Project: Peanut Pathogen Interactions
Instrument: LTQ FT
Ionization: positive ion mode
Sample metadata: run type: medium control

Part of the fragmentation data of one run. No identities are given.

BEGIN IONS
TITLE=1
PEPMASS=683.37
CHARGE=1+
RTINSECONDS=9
597.2738 100
557.2668 41
419.2126 36
409.1614 34
664.3231 22
395.0812 20
577.2039 20
665.2849 20
335.0911 19
435.2051 16
331.1906 13
287.0811 12
463.2896 11
243.0399 10
271.1741 9
391.1606 9
609.2290 9
351.1693 8
611.3121 8
639.3700 7
353.2182 7
627.3086 7
END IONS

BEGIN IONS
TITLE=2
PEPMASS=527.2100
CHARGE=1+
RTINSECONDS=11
365.0766 100
347.0572 100
467.0828 57
509.1425 27
455.2308 7
END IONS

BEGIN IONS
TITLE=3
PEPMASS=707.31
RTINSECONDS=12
688.3806 100
689.3000 62
690.1713 46
664.4008 45
507.4021 38
586.6779 35
647.1790 35
660.4531 29
530.2539 27
648.3512 25
587.4225 23
376.3098 22
663.2577 21
662.3959 21
591.2076 20
649.4503 19
524.4673 18
365.2142 17
522.5375 16
676.4117 16
545.2122 16
661.5983 15
END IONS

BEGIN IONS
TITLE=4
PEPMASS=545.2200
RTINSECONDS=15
376.2223 100
526.2658 96
527.2537 78
214.2138 70
212.1911 21
256.1307 20
485.1700 19
196.2124 16
508.1577 13
377.1790 13
503.3271 13
358.1743 13
486.2621 13
163.0169 13
509.2025 11
528.3981 11
501.2828 10
499.2615 9
431.2635 9
500.3705 9
472.3105 8
498.2846 8
END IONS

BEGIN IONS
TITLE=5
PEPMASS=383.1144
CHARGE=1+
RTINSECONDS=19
365.1734 100
364.4019 37
366.2116 30
270.2413 23
373.8431 20
337.2728 18
221.0605 17
323.2137 17
350.3381 15
339.2051 14
347.1415 14
299.1995 14
251.0667 13
308.1696 12
311.0530 12
355.2367 12
284.1016 12
326.9846 12
274.9870 11
172.9559 10
211.0703 10
353.2154 10
END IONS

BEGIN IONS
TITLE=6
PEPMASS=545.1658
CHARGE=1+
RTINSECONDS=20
526.2531 100
376.1607 66
214.2050 40
527.2362 35
485.2481 21
256.2489 14
500.2146 10
484.4907 10
503.4009 10
358.2999 9
508.1670 9
212.1728 9
163.0310 9
196.1935 8
304.3053 7
382.2268 7
431.2805 7
509.2715 7
413.2572 7
498.3345 6
416.1962 6
535.6228 6
END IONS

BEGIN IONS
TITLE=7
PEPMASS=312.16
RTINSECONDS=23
294.0978 100
280.2463 86
266.2932 26
284.0277 25
293.3486 24
268.2102 24
295.0866 24
252.1140 17
256.1561 13
269.2963 11
241.1282 10
283.1255 10
238.2543 9
229.1404 8
215.1760 8
303.2146 8
284.8830 8
195.0973 8
199.1421 8
180.1705 7
253.2514 6
251.0551 6
END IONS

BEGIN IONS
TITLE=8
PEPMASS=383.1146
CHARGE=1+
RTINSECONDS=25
365.1724 100
337.1317 30
366.1292 24
270.1176 21
339.1432 19
323.1768 16
373.9086 15
354.9979 14
221.1258 13
284.1213 13
299.2054 12
252.2121 12
347.0771 12
293.2650 11
211.0558 11
351.1760 11
269.1502 10
203.0028 10
268.0805 10
308.1726 10
172.9821 9
327.0991 9
END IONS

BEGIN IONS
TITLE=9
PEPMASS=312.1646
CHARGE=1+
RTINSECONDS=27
294.1109 100
293.2490 32
266.2188 29
268.1530 27
280.2724 25
284.1662 24
252.2276 19
238.2334 12
215.1674 12
279.2450 12
282.1251 11
213.0787 10
295.0025 10
255.0965 8
267.0748 8
302.9487 8
212.2540 7
229.2353 7
251.2462 7
241.1823 7
195.0828 6
269.2357 6
END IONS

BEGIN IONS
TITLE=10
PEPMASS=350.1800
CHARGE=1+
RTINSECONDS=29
332.1029 100
230.0782 46
331.0913 23
304.1362 23
288.0336 20
314.2205 20
306.1883 18
210.1577 16
303.1154 14
276.0962 13
207.0984 12
188.0723 11
236.0054 10
251.0666 10
270.1251 10
187.0709 8
291.1334 8
260.1810 8
305.1890 8
322.2348 8
341.3324 7
155.9351 7
END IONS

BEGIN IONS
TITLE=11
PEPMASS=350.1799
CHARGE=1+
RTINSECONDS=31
332.1373 100
230.1017 48
331.1874 27
306.1058 18
188.0809 16
314.0445 15
288.1862 15
304.1516 13
260.0794 13
322.1153 12
251.1162 11
303.2714 11
276.0998 11
236.0034 10
270.2100 10
293.0941 9
210.1726 8
237.1319 8
155.9254 8
290.0458 8
207.1248 7
333.2610 6
END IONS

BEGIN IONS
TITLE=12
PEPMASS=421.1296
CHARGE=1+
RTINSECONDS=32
321.0896 100
403.1908 42
402.1888 31
146.9794 14
347.1448 13
404.2082 13
384.1988 13
308.2224 11
263.0645 9
376.2213 9
377.1924 8
375.1389 7
259.0851 7
240.1427 6
294.2335 6
203.0531 6
385.1551 6
221.0214 6
293.1884 5
241.0434 5
389.2136 5
256.1902 4
END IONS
